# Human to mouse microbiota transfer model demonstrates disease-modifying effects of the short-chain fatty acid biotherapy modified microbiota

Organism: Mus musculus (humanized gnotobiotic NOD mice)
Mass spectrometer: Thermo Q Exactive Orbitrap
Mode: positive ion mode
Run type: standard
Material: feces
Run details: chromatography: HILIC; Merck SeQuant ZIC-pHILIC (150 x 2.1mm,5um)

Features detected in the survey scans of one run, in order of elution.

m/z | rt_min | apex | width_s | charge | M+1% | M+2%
212.9361 | 12.86 | 3.1e5 | 53 | - | - | -
340.3290 | 12.86 | 2.7e5 | 12 | - | - | -
375.2397 | 12.86 | 2.4e5 | 28 | - | - | -
161.0540 | 12.86 | 2.2e5 | 4 | - | - | -
195.1024 | 12.86 | 2.0e5 | 18 | - | - | -
102.0915 | 12.88 | 3.5e5 | 174 | - | - | -
150.0554 | 12.88 | 1.9e5 | 4 | - | - | -
212.1294 | 12.89 | 5.7e5 | 33 | - | - | -
343.3066 | 12.89 | 3.7e5 | 8 | - | - | -
145.1037 | 12.89 | 3.4e5 | 35 | - | - | -
157.1700 | 12.89 | 2.5e5 | 9 | - | - | -
161.1615 | 12.91 | 2.6e5 | 48 | - | - | -
508.8472 | 12.91 | 2.1e5 | 17 | - | - | -
144.1071 | 12.92 | 4.3e5 | 6 | - | - | -
158.1542 | 12.92 | 3.7e5 | 126 | - | - | -
130.0650 | 12.92 | 2.7e5 | 44 | - | - | -
387.2738 | 12.94 | 2.7e5 | 69 | - | - | -
278.0429 | 12.94 | 2.7e5 | 11 | - | - | -
188.1286 | 12.94 | 2.4e5 | 14 | - | - | -
546.7951 | 12.95 | 2.2e5 | 20 | - | - | -
136.0764 | 12.95 | 1.7e5 | 7 | - | - | -
476.3300 | 12.97 | 2.9e5 | 30 | - | - | -
162.0767 | 12.97 | 2.1e5 | 21 | - | - | -
172.8845 | 12.97 | 1.8e5 | 12 | - | - | -
89.0385 | 12.99 | 2.9e5 | 28 | - | - | -
373.2076 | 12.99 | 1.9e5 | 18 | - | - | -
352.8764 | 13.00 | 2.6e5 | 8 | - | - | -
85.0640 | 13.00 | 1.8e5 | 14 | - | - | -
92.0427 | 13.00 | 1.8e5 | 12 | - | - | -
227.1878 | 13.02 | 2.7e5 | 14 | - | - | -
146.1176 | 13.03 | 4.1e5 | 18 | - | - | -
241.1548 | 13.03 | 2.5e5 | 7 | - | - | -
600.4045 | 13.03 | 2.4e5 | 17 | - | - | -
440.8297 | 13.03 | 2.2e5 | 17 | - | - | -
129.9574 | 13.03 | 2.1e5 | 11 | - | - | -
414.8499 | 13.03 | 1.7e5 | 10 | - | - | -
100.0758 | 13.05 | 1.5e5 | 7 | - | - | -
486.8665 | 13.06 | 3.4e5 | 84 | - | - | -
228.1962 | 13.06 | 2.8e5 | 168 | - | - | -
203.9564 | 13.06 | 2.5e5 | 13 | - | - | -
106.9717 | 13.08 | 2.7e5 | 87 | - | - | -
95.0605 | 13.08 | 1.8e5 | 10 | - | - | -
142.0654 | 13.09 | 4.3e5 | 44 | - | - | -
352.2534 | 13.11 | 2.9e5 | 43 | - | - | -
212.0558 | 13.11 | 2.9e5 | 10 | - | - | -
697.5380 | 13.11 | 2.1e5 | 8 | - | - | -
446.8469 | 13.12 | 3.8e5 | 133 | - | - | -
116.0621 | 13.12 | 2.1e5 | 11 | - | - | -
144.1384 | 13.12 | 1.8e5 | 8 | - | - | -
257.1503 | 13.12 | 1.7e5 | 9 | - | - | -
130.9670 | 13.12 | 1.7e5 | 6 | - | - | -
161.0887 | 13.14 | 4.6e5 | 8 | - | - | -
200.2015 | 13.14 | 3.1e5 | 38 | - | - | -
213.1235 | 13.14 | 2.1e5 | 9 | - | - | -
236.0735 | 13.14 | 1.7e5 | 7 | - | - | -
564.8341 | 13.14 | 1.6e5 | 7 | - | - | -
340.3026 | 13.16 | 3.3e5 | 10 | - | - | -
127.0542 | 13.16 | 3.0e5 | 26 | - | - | -
132.0767 | 13.17 | 1.5e5 | 8 | - | - | -
212.1167 | 13.19 | 5.1e5 | 31 | - | - | -
144.1061 | 13.19 | 4.6e5 | 13 | - | - | -
172.1335 | 13.19 | 3.1e5 | 29 | - | - | -
133.0847 | 13.19 | 2.4e5 | 39 | - | - | -
277.1803 | 13.19 | 2.4e5 | 16 | - | - | -
250.8921 | 13.19 | 1.8e5 | 12 | - | - | -
383.1295 | 13.20 | 3.2e5 | 46 | - | - | -
144.0524 | 13.20 | 3.1e5 | 12 | - | - | -
222.1489 | 13.20 | 2.1e5 | 5 | - | - | -
322.2109 | 13.22 | 2.8e5 | 54 | - | - | -
334.8660 | 13.23 | 3.1e5 | 41 | - | - | -
285.2417 | 13.27 | 2.5e5 | 7 | - | - | -
181.0089 | 13.28 | 3.5e5 | 12 | - | - | -
208.1335 | 13.28 | 2.3e5 | 9 | - | - | -
377.1279 | 13.30 | 3.4e5 | 24 | - | - | -
226.9047 | 13.30 | 2.1e5 | 8 | - | - | -
570.8486 | 13.30 | 2.1e5 | 14 | - | - | -
129.9574 | 13.30 | 1.8e5 | 9 | - | - | -
292.9091 | 13.31 | 1.6e5 | 23 | - | - | -
161.1258 | 13.33 | 3.9e5 | 34 | - | - | -
174.1860 | 13.33 | 3.2e5 | 40 | - | - | -
180.0445 | 13.33 | 1.9e5 | 8 | - | - | -
212.0744 | 13.34 | 3.8e5 | 9 | - | - | -
349.7668 | 13.34 | 2.8e5 | 58 | - | - | -
383.2176 | 13.34 | 2.8e5 | 43 | - | - | -
257.1499 | 13.34 | 2.8e5 | 36 | - | - | -
227.1878 | 13.34 | 2.7e5 | 41 | - | - | -
217.0112 | 13.34 | 1.7e5 | 4 | - | - | -
92.0429 | 13.34 | 1.7e5 | 33 | - | - | -
331.7558 | 13.36 | 2.5e5 | 22 | - | - | -
130.0503 | 13.36 | 2.3e5 | 13 | - | - | -
128.9493 | 13.36 | 2.1e5 | 22 | - | - | -
413.2889 | 13.38 | 3.2e5 | 59 | - | - | -
342.2656 | 13.38 | 2.1e5 | 8 | - | - | -
355.2221 | 13.38 | 2.1e5 | 9 | - | - | -
186.9448 | 13.39 | 2.5e5 | 14 | - | - | -
800.8105 | 13.39 | 2.3e5 | 7 | - | - | -
89.1074 | 13.39 | 1.3e5 | 9 | - | - | -
356.2798 | 13.41 | 3.8e5 | 42 | - | - | -
610.8647 | 13.41 | 2.6e5 | 27 | - | - | -
161.1600 | 13.41 | 2.4e5 | 9 | - | - | -
352.8762 | 13.41 | 1.9e5 | 25 | - | - | -
418.8483 | 13.41 | 1.6e5 | 10 | - | - | -
375.2398 | 13.42 | 2.4e5 | 61 | - | - | -
95.0605 | 13.42 | 1.6e5 | 32 | - | - | -
462.3501 | 13.42 | 1.5e5 | 7 | - | - | -
295.0928 | 13.44 | 2.6e5 | 14 | - | - | -
244.2021 | 13.44 | 2.2e5 | 9 | - | - | -
144.1285 | 13.45 | 5.3e5 | 13 | - | - | -
89.0710 | 13.47 | 4.0e5 | 52 | - | - | -
716.8293 | 13.47 | 3.0e5 | 50 | - | - | -
197.1006 | 13.47 | 2.3e5 | 20 | - | - | -
208.1334 | 13.49 | 2.4e5 | 5 | - | - | -
100.0758 | 13.49 | 2.1e5 | 14 | - | - | -
142.0869 | 13.49 | 1.7e5 | 10 | - | - | -
130.9669 | 13.50 | 2.4e5 | 17 | - | - | -
226.9370 | 13.50 | 2.1e5 | 8 | - | - | -
161.1185 | 13.52 | 4.1e5 | 24 | - | - | -
222.1493 | 13.52 | 2.7e5 | 79 | - | - | -
144.0372 | 13.53 | 5.2e5 | 19 | - | - | -
212.1230 | 13.53 | 2.3e5 | 31 | - | - | -
136.0220 | 13.53 | 2.1e5 | 34 | - | - | -
234.1341 | 13.53 | 1.9e5 | 41 | - | - | -
184.9208 | 13.53 | 1.7e5 | 8 | - | - | -
163.1083 | 13.53 | 1.2e5 | 8 | - | - | -
86.0964 | 13.53 | 1.1e5 | 9 | - | - | -
161.1336 | 13.55 | 4.0e5 | 19 | - | - | -
90.0914 | 13.55 | 2.8e5 | 25 | - | - | -
322.2107 | 13.55 | 2.2e5 | 7 | - | - | -
340.1921 | 13.55 | 2.1e5 | 9 | - | - | -
161.0540 | 13.55 | 1.6e5 | 18 | - | - | -
128.0494 | 13.55 | 1.3e5 | 12 | - | - | -
206.0401 | 13.56 | 1.7e5 | 9 | - | - | -
122.0064 | 13.56 | 1.6e5 | 22 | - | - | -
120.0656 | 13.56 | 1.6e5 | 7 | - | - | -
142.1168 | 13.56 | 1.5e5 | 14 | - | - | -
144.0555 | 13.58 | 3.9e5 | 5 | - | - | -
212.0745 | 13.58 | 3.5e5 | 7 | - | - | -
116.0577 | 13.58 | 3.0e5 | 60 | - | - | -
155.0818 | 13.58 | 2.1e5 | 42 | - | - | -
161.1595 | 13.58 | 1.7e5 | 11 | - | - | -
130.0867 | 13.58 | 1.6e5 | 13 | - | - | -
161.1295 | 13.59 | 4.0e5 | 8 | - | - | -
701.4934 | 13.59 | 4.0e5 | 11 | - | - | -
212.1291 | 13.59 | 3.4e5 | 16 | - | - | -
145.0966 | 13.59 | 3.0e5 | 8 | - | - | -
212.0679 | 13.59 | 2.3e5 | 11 | - | - | -
178.1232 | 13.59 | 1.8e5 | 6 | - | - | -
234.1858 | 13.59 | 1.6e5 | 12 | - | - | -
349.0996 | 13.61 | 2.6e5 | 15 | - | - | -
144.1082 | 13.61 | 2.5e5 | 6 | - | - | -
227.0269 | 13.61 | 2.0e5 | 9 | - | - | -
116.0022 | 13.61 | 1.3e5 | 8 | - | - | -
115.0754 | 13.63 | 3.1e5 | 17 | - | - | -
236.0731 | 13.63 | 2.1e5 | 8 | - | - | -
292.8764 | 13.63 | 2.1e5 | 11 | - | - | -
355.2237 | 13.63 | 1.8e5 | 7 | - | - | -
125.0600 | 13.64 | 5.0e5 | 10 | - | - | -
352.2536 | 13.64 | 2.0e5 | 50 | - | - | -
233.0427 | 13.64 | 1.8e5 | 9 | - | - | -
114.0552 | 13.64 | 1.4e5 | 15 | - | - | -
141.0514 | 13.64 | 1.2e5 | 14 | - | - | -
178.1077 | 13.66 | 3.6e5 | 15 | - | - | -
258.0951 | 13.66 | 1.9e5 | 13 | - | - | -
133.0847 | 13.66 | 1.2e5 | 9 | - | - | -
252.1445 | 13.67 | 3.6e5 | 17 | - | - | -
203.0533 | 13.67 | 1.8e5 | 20 | - | - | -
340.3022 | 13.69 | 3.1e5 | 19 | - | - | -
424.8647 | 13.69 | 2.0e5 | 36 | - | - | -
209.1655 | 13.69 | 2.0e5 | 59 | - | - | -
161.1299 | 13.71 | 3.0e5 | 9 | - | - | -
343.3068 | 13.71 | 2.9e5 | 16 | - | - | -
130.9668 | 13.71 | 2.0e5 | 51 | - | - | -
218.0721 | 13.71 | 2.0e5 | 9 | - | - | -
188.1288 | 13.72 | 2.2e5 | 34 | - | - | -
285.0376 | 13.72 | 2.1e5 | 15 | - | - | -
213.1781 | 13.72 | 2.0e5 | 19 | - | - | -
208.1337 | 13.72 | 1.7e5 | 44 | - | - | -
213.1237 | 13.72 | 1.6e5 | 29 | - | - | -
89.1073 | 13.72 | 1.5e5 | 9 | - | - | -
212.0144 | 13.72 | 1.3e5 | 7 | - | - | -
161.0862 | 13.74 | 2.4e5 | 17 | - | - | -
800.8124 | 13.74 | 2.3e5 | 8 | - | - | -
155.1183 | 13.75 | 2.2e5 | 35 | - | - | -
117.0662 | 13.75 | 1.7e5 | 10 | - | - | -
221.1174 | 13.75 | 1.6e5 | 10 | - | - | -
154.0864 | 13.75 | 1.3e5 | 9 | - | - | -
212.0744 | 13.77 | 4.0e5 | 12 | - | - | -
305.0236 | 13.77 | 3.1e5 | 17 | - | - | -
340.2171 | 13.77 | 3.0e5 | 12 | - | - | -
327.0058 | 13.77 | 1.5e5 | 11 | - | - | -
564.8339 | 13.77 | 1.4e5 | 27 | - | - | -
212.0615 | 13.79 | 3.7e5 | 36 | - | - | -
228.0365 | 13.79 | 2.3e5 | 9 | - | - | -
226.9369 | 13.79 | 2.1e5 | 38 | - | - | -
456.3530 | 13.79 | 1.8e5 | 9 | - | - | -
236.0731 | 13.79 | 1.5e5 | 9 | - | - | -
396.8690 | 13.79 | 1.4e5 | 5 | - | - | -
104.0674 | 13.79 | 1.2e5 | 8 | - | - | -
145.0966 | 13.80 | 2.2e5 | 13 | - | - | -
348.9878 | 13.80 | 1.5e5 | 5 | - | - | -
